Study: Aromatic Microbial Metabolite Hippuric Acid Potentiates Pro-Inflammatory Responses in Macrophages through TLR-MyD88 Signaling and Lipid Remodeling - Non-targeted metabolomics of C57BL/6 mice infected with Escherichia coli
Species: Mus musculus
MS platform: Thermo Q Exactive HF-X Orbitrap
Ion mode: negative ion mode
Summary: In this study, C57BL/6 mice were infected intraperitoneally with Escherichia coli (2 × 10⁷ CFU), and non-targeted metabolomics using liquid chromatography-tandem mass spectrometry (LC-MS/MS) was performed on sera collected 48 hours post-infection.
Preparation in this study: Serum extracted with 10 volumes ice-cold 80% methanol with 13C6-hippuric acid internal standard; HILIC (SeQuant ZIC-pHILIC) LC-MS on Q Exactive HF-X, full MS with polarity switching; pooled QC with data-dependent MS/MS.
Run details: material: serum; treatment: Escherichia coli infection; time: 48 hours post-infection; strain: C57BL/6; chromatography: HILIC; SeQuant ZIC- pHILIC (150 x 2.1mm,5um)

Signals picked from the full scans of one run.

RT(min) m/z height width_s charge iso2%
3.79 89.024 1.3e9 6 1 -
3.81 93.034 5.5e6 26 - -
3.83 181.051 4.7e7 10 1 1
3.87 103.040 4.3e7 4 - -
3.88 89.024 5.1e8 7 - -
3.88 94.981 1.4e7 12 - -
3.90 93.034 6.4e6 13 - -
3.92 103.040 4.6e7 10 - -
3.92 197.032 9.5e6 10 1 -
3.92 166.054 8.2e6 6 - -
3.98 94.981 1.5e7 8 - -
3.98 187.042 9.8e6 6 - -
3.98 149.045 5.5e6 10 - -
4.00 119.035 6.9e6 7 1 -
4.03 89.024 3.3e8 8 1 -
4.03 235.082 5.0e7 6 - -
4.05 119.035 6.3e6 8 1 -
4.07 89.024 2.8e8 4 1 1
4.07 103.040 3.1e7 6 - -
4.07 90.028 1.2e7 24 - -
4.07 149.045 5.7e6 11 1 -
4.09 93.034 5.8e6 4 - -
4.11 75.009 7.2e6 7 - -
4.13 89.024 2.6e8 6 - -
4.15 235.082 7.9e7 16 1 1
4.15 103.040 2.9e7 12 - -
4.20 160.061 1.3e7 20 1 1
4.20 75.009 6.0e6 38 - -
4.24 93.034 6.3e6 13 - -
4.26 91.040 9.2e6 6 - -
4.28 112.052 6.6e6 9 - -
4.33 103.040 2.4e7 6 - -
4.35 91.040 2.1e7 3 - -
4.35 187.042 8.7e6 4 - -
4.35 116.035 7.1e6 9 1 -
4.37 91.040 2.3e7 7 - -
4.37 94.981 1.5e7 4 - -
4.37 166.054 9.4e6 9 - -
4.39 89.024 2.4e8 9 - -
4.39 103.040 2.4e7 3 - -
4.43 103.040 2.2e7 8 - -
4.43 94.981 1.5e7 7 - -
4.45 91.040 2.6e7 12 1 24
4.50 89.024 2.1e8 4 - -
4.52 103.040 1.9e7 4 - -
4.54 166.054 9.4e6 15 - -
4.54 93.034 6.3e6 9 1 -
4.56 89.024 2.1e8 17 - -
4.56 135.066 6.9e6 11 - -
4.58 103.040 1.8e7 5 - -
4.61 94.981 1.5e7 6 - -
4.61 90.028 7.0e6 8 - -
4.63 128.035 1.6e7 6 - -
4.65 103.040 1.5e7 6 - -
4.71 155.010 5.9e6 8 - -
4.75 128.035 4.0e7 5 - -
4.75 93.035 6.7e6 12 - -
4.78 103.015 9.6e6 5 - -
4.80 124.991 3.7e7 6 - -
4.80 187.042 6.3e6 4 - -
4.80 111.020 5.0e6 10 1 -
4.84 128.035 4.3e7 7 - -
4.84 103.015 2.6e7 6 - -
4.84 94.981 1.6e7 11 - -
4.86 155.010 7.5e6 9 1 -
4.86 111.020 4.8e6 6 - -
4.90 89.024 8.7e7 6 - -
4.90 124.991 4.7e7 9 1 4
4.90 128.035 4.6e7 12 1 1
4.93 89.024 8.0e7 11 - -
4.95 103.015 3.3e7 17 1 1
4.95 94.981 1.5e7 9 - -
4.97 124.991 4.5e7 8 1 4
4.99 94.981 1.6e7 12 - -
4.99 166.054 9.8e6 17 - -
5.05 196.073 5.3e6 9 - -
5.06 124.991 3.2e7 5 - -
5.06 94.981 1.5e7 4 - -
5.08 128.035 3.7e7 19 - -
5.08 75.009 4.8e6 17 - -
5.10 166.054 9.9e6 7 - -
5.10 146.046 4.6e6 5 - -
5.12 124.991 2.8e7 10 - -
5.14 89.024 4.7e7 9 - -
5.18 94.981 1.6e7 15 - -
5.18 164.072 9.2e6 6 - -
5.18 235.082 6.3e6 11 - -
5.20 89.024 3.9e7 8 1 8
5.21 146.046 9.2e6 7 - -
5.21 219.175 4.8e6 277 - -
5.23 164.072 1.8e7 3 1 -
5.23 93.035 6.2e6 21 - -
5.31 146.046 1.0e7 7 - -
5.31 93.035 6.4e6 12 - -
5.31 235.082 5.9e6 6 - -
5.31 187.072 5.7e6 6 - -
5.35 124.991 7.1e6 9 - -
5.35 103.040 4.7e6 26 - -
5.36 89.024 2.7e7 7 - -
5.38 89.024 2.8e7 6 - -
5.42 89.024 2.7e7 16 - -
5.46 164.072 4.8e7 12 1 -
5.46 166.054 1.1e7 20 - -
5.46 146.046 1.0e7 10 1 1
5.46 196.073 9.4e6 16 1 1
5.46 174.099 7.8e6 20 - -
5.57 94.981 1.5e7 8 - -
5.57 146.046 9.0e6 10 - -
5.59 187.072 3.3e7 16 1 -
5.61 94.981 1.6e7 5 - -
5.61 93.035 5.7e6 10 - -
5.70 89.024 2.0e7 9 - -
5.72 78.919 4.3e6 6 - -
5.74 94.981 1.4e7 6 - -
5.76 166.054 1.1e7 18 - -
5.78 94.981 1.6e7 14 - -
5.78 128.035 7.2e6 11 - -
5.80 78.919 7.1e6 5 - -
5.83 89.024 2.0e7 10 - -
5.83 166.054 1.1e7 8 - -
5.83 80.917 1.1e7 8 - -
5.83 130.087 4.6e6 6 - -
5.87 78.919 1.0e7 10 - -
5.87 116.072 4.7e6 7 - -
5.89 89.024 1.7e7 7 - -
5.91 187.072 3.1e7 19 1 -
5.91 130.087 1.5e7 5 - -
5.93 80.917 1.3e7 7 - -
5.93 78.919 1.1e7 9 - -
5.93 93.035 5.4e6 10 - -
5.93 140.919 4.9e6 14 1 106
5.95 116.072 6.8e6 4 - -
5.97 94.981 1.6e7 10 - -
6.00 178.072 1.2e7 12 - -
6.00 93.035 4.6e6 8 - -
6.02 116.072 7.7e6 10 1 -
6.04 89.024 1.9e7 7 - -
6.04 78.919 9.7e6 15 - -
6.06 178.072 1.3e7 7 1 -
6.06 166.054 1.2e7 9 - -
6.08 89.024 2.3e7 9 - -
6.08 94.981 1.5e7 11 - -
6.08 80.917 1.4e7 12 - -
6.10 131.091 4.7e6 13 1 -
6.12 130.087 7.1e7 6 1 -
6.12 137.104 5.8e6 7 - -
6.13 166.054 1.1e7 9 - -
6.15 94.981 1.6e7 9 - -
6.17 130.087 6.6e7 9 1 -
6.19 94.981 1.6e7 9 - -
6.19 80.917 8.1e6 11 - -
6.27 93.035 4.6e6 11 - -
6.36 94.981 1.7e7 9 - -
6.36 166.054 1.1e7 5 - -
6.40 130.087 3.1e7 7 - -
6.40 173.057 6.0e6 18 - -
6.45 93.035 4.5e6 9 - -
6.51 163.061 1.3e7 11 1 1
6.57 96.970 7.1e6 6 - -
6.60 199.038 4.6e6 18 1 28
6.64 98.967 7.1e6 9 - -
6.70 173.057 9.5e6 8 - -
6.72 96.970 2.0e7 6 - -
6.72 94.981 1.8e7 28 - -
6.72 98.967 9.3e6 7 - -
6.72 226.997 4.5e6 35 1 34
6.77 96.970 2.9e7 8 - -
6.83 173.057 2.0e7 8 - -
6.83 208.935 5.5e6 14 - -
6.87 94.981 1.6e7 6 - -
6.87 259.130 5.0e6 9 1 -
6.89 166.054 6.8e6 5 - -
6.90 94.981 1.8e7 11 - -
6.92 96.970 4.3e7 7 - -
6.92 98.967 1.6e7 6 - -
7.00 243.062 1.1e7 12 1 1
7.00 179.056 8.4e6 8 1 -
7.00 256.059 5.5e6 17 1 31
7.02 96.970 5.2e7 6 - -
7.02 98.967 2.1e7 6 - -
7.02 210.932 4.7e6 9 - -
7.02 149.045 4.5e6 7 1 -
7.04 203.083 7.7e6 11 1 -
7.07 98.967 2.2e7 6 - -
7.07 210.932 5.3e6 9 - -
7.07 246.057 5.2e6 26 1 33
7.09 208.935 1.2e7 30 - -
7.11 135.030 3.6e7 11 1 1
7.11 98.967 2.5e7 7 - -
7.11 116.072 5.8e6 4 - -
7.15 96.970 7.7e7 15 - -
7.15 135.030 3.5e7 7 1 1
7.17 217.108 1.3e7 11 1 1
7.17 88.040 1.3e7 4 - -
7.19 98.967 2.6e7 4 - -
7.19 169.020 4.4e6 4 - -
7.20 131.046 2.1e7 6 - -
7.22 116.072 2.7e7 11 1 -
7.24 88.040 2.4e7 9 1 -
7.26 116.072 2.7e7 8 1 -
7.26 88.040 2.5e7 3 1 -
7.26 167.023 1.7e7 9 1 36
7.28 96.970 7.6e7 7 1 39
7.30 131.046 2.0e7 4 1 -
7.30 94.981 1.4e7 6 - -
7.34 215.093 6.0e6 8 1 -
7.35 94.981 1.7e7 6 - -
7.35 165.040 8.7e6 7 1 1
7.37 166.054 7.4e6 28 - -
7.41 96.970 1.3e7 7 - -
7.43 94.981 2.0e7 6 - -
7.45 94.981 2.0e7 5 - -
7.45 114.056 5.1e6 9 1 -
7.47 135.030 6.1e7 9 1 1
7.47 279.053 5.7e6 7 1 1
7.52 166.054 8.9e6 40 1 -
7.58 93.035 4.3e6 46 - -
7.62 94.981 2.1e7 15 - -
7.67 167.021 2.1e8 9 1 1
7.69 335.050 4.1e7 16 1 1
7.71 94.981 2.1e7 7 - -
7.80 94.981 2.1e7 13 - -
7.86 180.067 1.7e7 10 1 1
7.86 190.094 5.2e6 7 - -
7.95 157.037 3.8e7 6 1 -
7.95 196.054 6.6e6 6 1 -
8.01 195.051 1.1e8 11 1 1
8.03 157.037 3.5e7 7 - -
8.03 94.981 2.0e7 5 - -
8.07 94.981 1.9e7 5 - -
8.09 196.054 4.9e6 6 - -
8.16 94.981 2.0e7 9 - -
8.16 165.040 7.3e6 15 1 -
8.16 308.099 6.1e6 10 1 -
8.24 94.981 2.0e7 7 - -
8.29 94.981 2.0e7 8 - -
8.41 288.120 6.4e6 8 1 -
8.41 275.023 6.1e6 9 1 4
8.45 94.981 1.8e7 9 - -
8.46 126.003 5.8e6 5 - -
8.52 195.051 3.4e7 25 1 1
8.52 79.957 5.7e6 6 - -
8.54 94.981 1.9e7 11 - -
8.56 124.007 3.7e8 8 - -
8.58 124.007 4.4e8 6 1 1
8.59 79.957 9.8e6 4 - -
8.61 249.022 2.4e7 11 1 9
8.63 124.007 4.6e8 4 1 5
8.63 94.981 1.9e7 7 - -
8.67 124.007 4.8e8 10 - -
8.67 219.175 4.5e6 57 - -
8.69 94.981 2.0e7 6 - -
8.73 88.040 1.4e7 3 - -
8.74 130.062 2.0e7 3 - -
8.74 304.071 5.6e6 22 - -
8.76 125.018 1.8e7 7 1 4
8.78 228.081 5.2e6 9 1 4
8.80 202.072 8.8e6 9 1 1
8.80 367.105 7.4e6 8 1 2
8.82 88.040 8.0e7 6 1 -
8.82 94.981 1.9e7 7 - -
8.84 88.040 8.6e7 6 1 -
8.84 130.062 6.2e7 9 1 -
8.86 88.040 7.8e7 4 1 -
8.87 254.982 4.8e7 8 - -
8.91 94.981 1.8e7 7 - -
8.93 254.982 5.2e7 9 1 4
8.93 147.030 5.2e6 8 - -
9.02 161.046 1.1e7 12 1 1
9.04 145.062 9.7e7 4 1 1
9.04 147.030 5.6e6 12 - -
9.04 286.003 5.2e6 12 1 4
9.06 324.094 1.9e7 9 1 2
9.06 146.046 9.8e6 3 - -
9.06 191.020 5.3e6 21 1 -
9.08 128.035 6.6e6 8 - -
9.10 145.062 1.2e8 4 1 1
9.10 147.043 8.0e6 4 - -
9.10 127.051 5.0e6 9 1 -
9.12 188.056 3.0e7 9 1 1
9.14 145.062 1.0e8 6 1 -
9.16 128.035 6.8e6 9 1 -
9.16 102.056 4.7e6 9 1 -
9.17 146.046 6.4e7 10 1 1
9.17 147.043 1.2e7 7 1 1
9.17 151.063 5.3e6 9 - -
9.19 129.019 6.5e6 19 - -
9.21 173.057 5.9e6 9 1 8
9.23 94.981 1.8e7 10 - -
9.27 174.041 4.5e6 3 - -
9.29 94.981 1.8e7 7 - -
9.29 80.975 6.1e6 5 - -
9.31 260.024 6.6e6 11 1 4
9.32 159.030 6.7e6 5 - -
9.34 80.975 7.6e6 7 - -
9.34 161.046 6.9e6 5 1 -
9.36 94.981 1.8e7 9 - -
9.36 129.019 1.3e7 15 1 1
9.38 174.041 3.7e7 9 1 1
9.38 160.062 2.2e7 8 1 1
9.38 214.049 4.5e6 8 1 -
9.42 159.030 1.7e7 8 1 1
9.44 94.981 1.8e7 7 - -
9.46 131.035 5.4e6 8 1 -
9.49 94.981 1.8e7 5 - -
9.51 224.024 3.1e7 9 1 4
9.51 103.004 1.1e7 12 - -
9.51 132.030 7.1e6 6 - -
9.51 124.007 4.8e6 10 - -
9.53 117.019 1.5e7 3 - -
9.55 161.046 5.3e7 11 1 1
9.57 117.019 5.3e7 3 - -
9.57 171.006 1.5e7 9 1 -
9.59 94.981 1.7e7 17 - -
9.59 103.004 1.1e7 8 1 1
9.59 132.030 9.3e6 8 1 1
9.59 136.044 5.0e6 8 - -
9.61 173.009 8.2e6 8 1 1
9.63 174.088 1.3e7 9 1 -
9.63 118.023 7.6e6 7 1 -
9.63 131.083 7.6e6 4 1 -
9.64 261.008 4.4e6 6 - -
9.66 117.019 2.1e8 10 1 1
9.66 147.030 3.6e7 3 - -
9.66 118.023 9.8e6 8 1 1
9.70 96.970 5.9e6 7 - -
9.70 73.029 5.2e6 10 1 -
9.74 96.970 8.9e6 9 - -
9.74 168.991 8.6e6 9 1 -
9.74 253.050 4.9e6 9 1 5
9.74 219.176 4.7e6 25 - -
9.76 147.030 2.6e8 6 1 1
9.76 129.019 2.3e7 6 1 1
9.76 261.008 1.4e7 11 1 3
9.76 303.053 7.2e6 6 1 -
9.79 129.019 2.0e7 10 1 1
9.83 145.014 1.4e7 3 1 2
9.85 94.981 1.4e7 6 - -
9.85 101.024 9.8e6 5 - -
9.87 231.941 7.2e6 11 1 13
9.89 193.035 6.1e6 15 1 1
9.91 147.030 1.8e7 7 - -
9.91 101.024 1.3e7 5 1 1
9.91 94.981 1.3e7 7 - -
9.93 145.014 6.3e7 6 1 1
9.93 150.031 6.7e6 5 - -
9.94 145.014 6.5e7 7 1 1
10.00 96.969 3.4e7 3 - -
10.00 78.959 8.0e6 3 - -
10.02 78.959 1.7e7 7 - -
10.04 196.895 8.3e6 6 - -
10.06 96.970 1.9e8 5 - -
10.06 78.959 4.3e7 3 - -
10.06 133.014 4.8e6 3 - -
10.08 512.823 7.0e6 12 1 4
10.10 194.946 9.9e7 10 1 1
10.10 176.936 3.5e7 10 - -
10.10 292.924 2.1e7 10 1 2
10.11 96.970 2.6e8 7 1 1
10.11 78.959 5.6e7 6 - -
10.11 414.846 1.6e7 12 1 3
10.11 179.056 5.5e6 9 1 -
10.15 174.957 4.7e6 26 - -
10.17 96.970 1.7e8 5 1 -
10.17 78.959 3.9e7 5 - -
10.17 134.017 1.8e7 11 - -
10.19 219.175 4.7e6 39 - -
10.21 96.970 1.5e8 8 - -
10.23 115.004 2.4e7 10 1 1
10.23 78.959 2.1e7 8 - -
10.23 275.022 6.2e6 8 1 3
10.25 133.014 4.1e8 6 - -
10.25 135.018 4.3e6 9 - -
10.26 115.004 2.4e7 12 1 1
10.30 133.014 1.6e8 6 - -
10.30 135.030 2.0e7 5 - -
10.34 230.997 1.1e7 11 - -
10.34 94.981 9.9e6 6 - -
10.36 135.030 3.3e7 17 1 -
10.36 207.015 1.1e7 11 1 2
10.38 96.970 3.9e7 6 - -
10.38 135.030 3.2e7 6 1 1
10.38 133.014 3.0e7 3 - -
10.38 94.981 9.5e6 9 - -
10.38 78.959 8.3e6 6 - -
10.43 94.981 9.7e6 6 - -
10.47 96.970 3.6e7 8 - -
10.53 196.895 6.8e6 18 - -
10.53 78.959 5.5e6 17 - -
10.53 174.957 4.9e6 26 - -
10.59 96.970 2.0e7 7 - -
10.62 135.030 1.2e7 6 - -
10.62 94.981 9.0e6 6 - -
10.64 174.957 5.1e6 7 - -
10.66 94.981 9.6e6 5 - -
10.74 259.023 1.2e7 9 1 2
10.78 94.981 9.0e6 6 - -
10.93 184.986 1.9e7 14 1 1
10.95 611.146 1.0e7 9 1 7
10.95 667.066 9.3e6 9 1 46
